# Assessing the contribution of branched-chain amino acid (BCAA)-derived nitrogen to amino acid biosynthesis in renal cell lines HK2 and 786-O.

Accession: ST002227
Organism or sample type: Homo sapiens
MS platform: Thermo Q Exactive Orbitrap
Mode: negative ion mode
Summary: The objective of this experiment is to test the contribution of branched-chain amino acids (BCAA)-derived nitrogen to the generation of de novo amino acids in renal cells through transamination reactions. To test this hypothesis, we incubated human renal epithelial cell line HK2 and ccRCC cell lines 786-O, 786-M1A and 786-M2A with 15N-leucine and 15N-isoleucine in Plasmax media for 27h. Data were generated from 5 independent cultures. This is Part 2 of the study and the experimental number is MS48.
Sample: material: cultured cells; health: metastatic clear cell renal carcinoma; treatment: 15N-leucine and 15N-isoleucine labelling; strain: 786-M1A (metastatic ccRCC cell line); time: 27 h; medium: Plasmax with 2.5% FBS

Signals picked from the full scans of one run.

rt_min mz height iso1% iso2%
12.15 256.236 6.9e4 - -
12.17 427.017 4.5e5 - -
12.17 259.021 3.3e5 - -
12.17 328.967 7.5e4 - -
12.17 392.904 7.4e4 - -
12.17 319.036 7.2e4 - -
12.19 198.917 6.9e5 - -
12.19 234.913 3.8e5 - -
12.19 237.988 9.8e4 - -
12.19 156.936 9.4e4 - -
12.19 404.052 8.5e4 - -
12.19 97.959 7.8e4 - -
12.21 232.893 3.8e5 - -
12.21 194.954 3.5e5 - -
12.21 608.835 2.8e5 - -
12.21 80.965 2.3e5 - -
12.21 474.811 2.0e5 - -
12.21 92.021 1.6e5 - -
12.21 272.923 1.3e5 - -
12.21 135.945 1.2e5 - -
12.21 436.826 1.2e5 - -
12.21 454.812 1.1e5 - -
12.21 149.060 8.8e4 - -
12.21 631.797 7.9e4 - -
12.23 432.855 1.9e5 - -
12.23 352.889 1.7e5 - -
12.23 189.051 1.4e5 - -
12.23 652.754 1.1e5 - -
12.23 194.081 1.1e5 - -
12.23 218.932 8.9e4 - -
12.23 93.019 8.7e4 - -
12.25 196.950 9.6e5 - -
12.25 180.951 5.1e5 - -
12.25 252.923 4.1e5 - -
12.25 175.946 2.8e5 - -
12.25 586.853 1.7e5 - -
12.25 185.902 1.6e5 - -
12.25 315.879 1.5e5 - -
12.25 316.868 1.3e5 - -
12.25 220.899 1.2e5 - -
12.25 212.889 1.0e5 - -
12.25 281.248 8.4e4 - -
12.25 239.128 8.2e4 - -
12.28 394.845 5.3e5 - -
12.28 308.057 3.4e5 - -
12.28 330.869 2.2e5 - -
12.28 256.909 2.1e5 - -
12.28 296.868 1.5e5 - -
12.28 172.025 1.5e5 - -
12.28 276.894 1.3e5 - -
12.28 706.810 1.2e5 - -
12.28 332.890 1.1e5 - -
12.28 312.890 1.0e5 - -
12.28 412.856 8.4e4 - -
12.30 136.962 8.4e5 - -
12.30 96.966 7.9e5 - -
12.30 445.052 6.5e5 17 -
12.30 510.858 4.5e5 - -
12.30 488.876 4.4e5 - -
12.30 96.965 2.8e5 - -
12.30 255.912 2.7e5 - -
12.30 534.803 2.5e5 - -
12.30 356.861 1.8e5 - -
12.30 214.882 1.5e5 - -
12.30 256.917 1.3e5 - -
12.30 523.997 1.3e5 - -
12.30 513.821 1.2e5 - -
12.30 239.059 1.1e5 - -
12.30 96.942 1.0e5 - -
12.30 189.003 8.7e4 - -
12.32 610.798 5.8e5 - -
12.32 129.092 5.4e5 - -
12.32 454.837 1.6e5 - -
12.32 176.911 1.3e5 - -
12.32 201.975 9.2e4 - -
12.32 294.905 8.9e4 - -
12.32 232.901 7.0e4 - -
12.32 237.901 6.8e4 - -
12.34 294.927 3.7e5 - -
12.34 194.918 2.1e5 - -
12.34 194.959 1.5e5 - -
12.34 624.799 1.3e5 - -
12.34 207.102 1.3e5 - -
12.34 526.822 1.2e5 - -
12.34 336.876 8.9e4 - -
12.34 234.157 8.1e4 - -
12.34 176.961 7.3e4 - -
12.34 406.033 6.4e4 - -
12.36 532.840 3.0e5 - -
12.36 535.035 1.6e5 - -
12.36 124.121 9.2e4 - -
12.38 266.967 6.8e5 4 -
12.38 134.061 2.1e5 - -
12.38 96.957 1.4e5 - -
12.38 374.846 1.3e5 - -
12.38 428.846 1.1e5 - -
12.38 96.951 8.8e4 - -
12.38 169.994 8.6e4 - -
12.38 97.047 7.8e4 - -
12.40 630.817 2.7e5 - -
12.40 336.886 2.3e5 - -
12.40 195.950 1.8e5 - -
12.40 356.999 1.4e5 - -
12.40 392.857 1.1e5 - -
12.40 112.985 8.5e4 - -
12.40 316.876 8.4e4 - -
12.40 197.899 6.0e4 - -
12.40 680.786 5.9e4 - -
12.42 125.900 1.8e5 - -
12.42 241.011 8.0e4 - -
12.42 730.755 7.8e4 - -
12.42 200.943 7.7e4 - -
12.42 323.028 7.1e4 - -
12.42 668.813 7.0e4 - -
12.42 193.953 6.7e4 - -
12.44 121.029 7.2e5 - -
12.44 663.023 1.3e5 - -
12.44 364.943 1.2e5 - -
12.44 194.921 8.7e4 - -
12.46 402.994 5.2e5 - -
12.46 96.979 4.5e5 - -
12.46 136.949 2.0e5 - -
12.46 194.972 1.7e5 - -
12.46 685.005 1.6e5 - -
12.46 266.957 8.2e4 - -
12.46 187.900 6.7e4 - -
12.48 282.019 4.4e5 - -
12.48 132.030 3.6e5 - -
12.48 587.029 2.5e5 31 -
12.48 176.928 1.9e5 - -
12.48 289.032 1.6e5 - -
12.48 159.066 8.7e4 - -
12.48 338.988 8.3e4 - -
12.48 282.519 7.3e4 - -
12.48 335.101 7.0e4 - -
12.48 273.012 6.0e4 - -
12.50 176.032 1.3e5 - -
12.50 95.976 1.1e5 - -
12.50 403.991 1.0e5 - -
12.50 654.761 9.6e4 - -
12.50 142.050 8.9e4 - -
12.50 91.040 8.5e4 - -
12.50 185.081 8.5e4 - -
12.50 223.133 8.5e4 - -
12.50 93.018 6.2e4 - -
12.50 173.081 6.0e4 - -
12.53 170.996 4.7e5 - -
12.53 175.035 3.6e5 - -
12.53 196.932 1.7e5 - -
12.53 76.970 1.6e5 - -
12.53 143.071 1.4e5 - -
12.55 167.057 5.3e4 - -
12.57 289.115 1.1e5 - -
12.57 103.003 6.1e4 - -
12.57 105.055 5.9e4 - -
12.59 168.981 6.9e5 - -
12.59 96.981 1.6e5 - -
12.59 149.009 1.3e5 - -
12.59 96.956 9.7e4 - -
12.59 156.005 8.4e4 - -
12.59 112.015 8.1e4 - -
12.61 78.958 2.6e5 - -
12.61 194.958 6.4e4 - -
12.61 118.998 6.3e4 - -
12.63 434.863 2.4e5 - -
12.63 728.793 1.3e5 - -
12.63 363.124 8.6e4 - -
12.63 213.185 6.0e4 - -
12.63 362.050 5.3e4 - -
12.63 124.001 5.3e4 - -
12.65 536.067 2.6e5 - -
12.65 403.555 9.4e4 68 -
12.65 166.957 8.6e4 - -
12.65 271.999 7.0e4 - -
12.67 96.979 2.8e5 - -
12.67 110.975 7.8e4 - -
12.67 382.550 7.7e4 - -
12.67 96.951 6.4e4 - -
12.67 94.993 6.1e4 - -
12.67 222.764 5.8e4 - -
12.67 137.940 5.7e4 - -
12.67 194.996 5.1e4 - -
12.69 98.956 7.7e5 - -
12.69 183.081 6.2e4 - -
12.69 261.149 5.2e4 - -
12.71 425.080 1.6e5 - -
12.71 319.043 8.7e4 - -
12.71 93.019 7.9e4 - -
12.74 102.056 3.0e5 - -
12.74 125.900 2.3e5 - -
12.74 294.871 1.8e5 - -
12.74 652.799 1.2e5 - -
12.74 116.035 1.1e5 - -
12.74 254.875 8.9e4 - -
12.74 88.004 8.8e4 - -
12.74 196.928 8.3e4 - -
12.78 356.999 1.6e5 - -
12.78 238.910 1.6e5 - -
12.78 97.959 1.5e5 - -
12.78 200.985 1.4e5 - -
12.78 356.989 9.8e4 - -
12.78 691.777 6.6e4 - -
12.78 589.810 5.4e4 - -
12.78 641.807 5.3e4 - -
12.78 108.021 5.0e4 - -
12.80 105.936 5.8e5 - -
12.80 259.021 4.7e5 - -
12.80 275.088 3.0e5 - -
12.80 179.884 2.3e5 9 -
12.80 276.085 1.4e5 - -
12.80 176.889 1.1e5 - -
12.80 265.147 1.1e5 - -
12.80 646.782 7.1e4 - -
12.82 198.892 5.0e5 - -
12.82 414.804 1.0e5 - -
12.84 303.082 9.3e4 - -
12.84 153.071 8.7e4 - -
12.84 674.779 7.6e4 - -
12.84 450.828 6.5e4 - -
12.86 76.970 1.6e5 - -
12.86 112.040 9.9e4 - -
12.86 145.050 8.9e4 - -
12.86 574.796 5.7e4 - -
12.86 668.763 5.6e4 - -
12.86 180.981 5.5e4 - -
12.88 194.900 8.9e5 - -
12.88 554.822 1.4e5 - -
12.88 742.066 9.4e4 48 -
12.88 130.095 6.6e4 - -
12.88 296.819 6.1e4 - -
12.90 135.970 1.1e5 - -
12.90 358.868 8.9e4 - -
12.92 138.970 8.0e5 - -
12.92 354.838 3.7e5 21 -
12.92 158.943 2.1e5 - -
12.92 570.786 6.1e4 - -
12.95 576.803 8.6e4 - -
12.95 94.993 7.7e4 - -
12.95 180.882 5.5e4 - -
12.97 456.846 1.2e5 - -
12.97 93.019 7.8e4 - -
12.97 207.014 5.8e4 - -
12.97 239.128 5.5e4 - -
12.99 125.900 2.0e5 - -
12.99 403.990 1.1e5 - -
12.99 289.067 1.1e5 - -
12.99 113.024 6.0e4 - -
13.01 402.994 4.2e5 - -
13.01 96.979 1.4e5 - -
13.01 371.065 5.3e4 - -
13.01 338.066 5.3e4 - -
13.03 282.962 5.1e5 - -
13.03 88.988 3.7e5 - -
13.03 186.964 1.4e5 - -
13.03 236.023 9.0e4 - -
13.03 372.539 6.9e4 - -
13.03 548.804 6.1e4 - -
13.05 105.936 6.2e5 - -
13.05 103.999 6.0e5 - -
13.05 480.981 1.1e5 - -
13.05 212.834 9.2e4 - -
13.05 179.019 7.9e4 - -
13.05 158.009 7.1e4 - -
13.05 370.978 6.4e4 - -
13.05 194.996 5.5e4 - -
13.07 371.537 7.2e5 31 -
13.07 744.083 3.5e5 45 -
13.07 262.962 7.5e4 - -
13.07 75.008 5.9e4 - -
13.07 478.827 5.8e4 - -
13.07 275.053 5.8e4 - -
13.07 188.092 5.1e4 - -
13.10 154.965 6.6e5 - -
13.10 85.029 3.7e5 - -
13.10 196.885 2.1e5 - -
13.10 274.056 2.0e5 - -
13.12 284.910 2.8e5 7 -
13.14 282.952 7.1e5 - -
13.14 194.927 3.4e5 - -
13.14 107.934 3.1e5 - -
13.14 254.903 2.4e5 - -
13.14 209.030 2.1e5 - -
13.14 588.073 1.8e5 27 -
13.14 216.918 8.8e4 - -
13.14 219.186 7.6e4 - -
13.14 350.891 6.2e4 - -
13.14 342.928 5.9e4 - -
13.16 111.008 5.4e5 - -
13.16 85.029 4.8e5 - -
13.16 174.937 3.5e5 - -
13.16 125.900 2.2e5 - -
13.16 272.914 8.7e4 - -
13.16 334.838 7.4e4 - -
13.18 264.942 6.1e5 - -
13.18 611.143 2.9e5 59 29
13.18 96.978 1.6e5 - -
13.18 252.914 1.1e5 - -
13.18 176.926 1.0e5 - -
13.18 305.567 9.6e4 48 -
13.18 219.164 9.5e4 - -
13.18 348.902 8.3e4 - -
13.18 402.895 5.3e4 - -
13.18 156.961 5.0e4 - -
13.20 367.017 4.3e5 - -
13.20 76.970 1.8e5 - -
13.20 305.068 1.5e5 - -
13.20 118.942 1.4e5 - -
13.20 368.014 1.2e5 - -
13.20 267.900 8.0e4 - -
13.22 129.092 5.1e5 - -
13.22 264.951 3.8e5 - -
13.22 244.952 3.6e5 - -
13.22 324.918 2.7e5 - -
13.22 334.957 2.1e5 - -
13.22 96.972 1.8e5 - -
13.22 352.967 1.8e5 - -
13.22 96.978 1.7e5 - -
13.22 148.964 8.4e4 - -
13.22 306.907 8.1e4 - -
13.22 172.142 5.9e4 - -
13.22 264.473 5.3e4 - -
13.24 527.954 6.4e5 45 30
13.24 266.900 4.0e5 - -
13.24 263.474 2.4e5 36 -
13.24 322.929 1.5e5 - -
13.24 226.941 1.1e5 - -
13.24 625.945 9.5e4 - -
13.24 261.072 9.0e4 - -
13.24 384.885 6.2e4 - -
13.24 254.990 6.2e4 - -
13.24 229.046 6.1e4 - -
13.24 270.924 5.7e4 - -
13.26 603.964 8.6e4 48 -
13.26 346.055 5.6e4 - -
13.29 157.123 9.4e5 - -
13.29 247.056 2.2e5 - -
13.29 94.993 1.1e5 - -
13.29 248.053 5.6e4 - -
13.29 176.895 5.5e4 - -
13.31 116.928 5.6e5 - -
13.31 125.900 2.3e5 - -
13.31 196.866 1.5e5 - -
13.31 87.008 1.3e5 - -
13.31 276.071 1.1e5 - -
13.31 228.920 8.8e4 - -
13.31 353.848 8.7e4 - -
13.31 508.988 6.2e4 - -
13.31 122.024 5.1e4 - -
13.31 410.867 5.0e4 - -
13.33 275.871 2.2e5 - -
13.33 402.010 1.3e5 - -
13.33 276.869 8.3e4 - -
13.33 214.832 8.3e4 - -
13.33 430.826 8.1e4 - -
13.33 309.100 7.2e4 - -
13.35 157.123 9.3e5 - -
13.35 274.056 2.2e5 - -
13.35 543.934 9.7e4 - -
13.37 352.849 3.9e5 - -
13.39 125.899 2.1e5 - -
13.39 335.100 7.6e4 - -
13.39 121.065 5.7e4 - -
13.39 273.001 5.5e4 - -
13.39 176.943 5.1e4 - -
13.41 129.092 5.3e5 - -
13.41 88.988 3.0e5 - -
13.41 312.890 1.6e5 20 -
13.41 545.967 7.2e4 - -
13.41 189.040 5.1e4 - -
13.43 330.901 1.8e5 - -
13.43 290.967 9.2e4 - -
13.43 253.923 5.3e4 - -
13.43 340.930 5.3e4 - -
13.43 348.911 5.3e4 - -
13.45 98.967 1.3e5 - -
13.45 96.973 1.2e5 - -
13.45 354.060 1.0e5 - -
13.45 127.040 6.5e4 - -
13.45 195.991 5.8e4 - -
13.47 99.925 1.3e5 - -
13.47 262.056 1.1e5 - -
13.50 118.951 3.0e5 - -
13.50 190.994 1.3e5 - -
13.52 125.900 2.0e5 - -
13.52 192.919 1.5e5 - -
13.52 194.026 6.5e4 - -
13.54 78.919 1.5e5 - -
13.54 191.042 1.2e5 - -
13.54 396.815 6.2e4 - -
13.54 494.791 5.3e4 - -
13.56 85.029 2.3e5 - -
13.56 94.993 1.7e5 - -
13.56 290.944 1.2e5 - -
13.56 103.040 1.1e5 - -
13.56 184.954 7.9e4 - -
13.56 273.941 6.0e4 - -
13.58 144.975 3.6e5 - -
13.58 156.942 3.2e5 - -
13.58 604.068 2.5e5 19 -
13.58 87.008 2.5e5 - -
